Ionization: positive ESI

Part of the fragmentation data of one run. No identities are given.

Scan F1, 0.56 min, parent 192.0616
82.0137  43
86.9924  41
100.0241  149
105.0030  63
110.0084  135
118.0346  39
128.0188  999
146.0294  160
151.0348  76

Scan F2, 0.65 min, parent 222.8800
96.9215  16
164.9201  999
181.9777  15
199.9881  15
205.0966  28
205.1328  45

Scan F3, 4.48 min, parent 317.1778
79.0542  48
81.0699  99
93.0698  111
95.0854  103
107.0853  102
121.0646  74
121.1008  59
123.1165  77
135.0802  59
145.1009  50
163.0752  56
173.1322  75
205.0989  62
229.0872  48
264.1297  46
282.1406  59
299.1340  74
317.1800  999

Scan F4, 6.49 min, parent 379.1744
107.0854  116
109.0649  113
133.1007  124
145.1010  113
157.1011  136
159.1164  133
255.1373  111
269.1529  134
287.1632  135
297.1485  184
315.1583  213
333.1691  135
343.1532  224
343.1908  133
344.1541  120
361.1602  294
362.1621  158
379.1716  999

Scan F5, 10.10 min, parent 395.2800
188.0827  13
203.1063  129
259.1687  999
395.2762  554

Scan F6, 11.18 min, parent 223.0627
107.0849  90
121.1005  74
125.0597  80
135.0794  68
140.9617  61
158.9718  57
164.0818  77
183.9348  53
223.0630  999
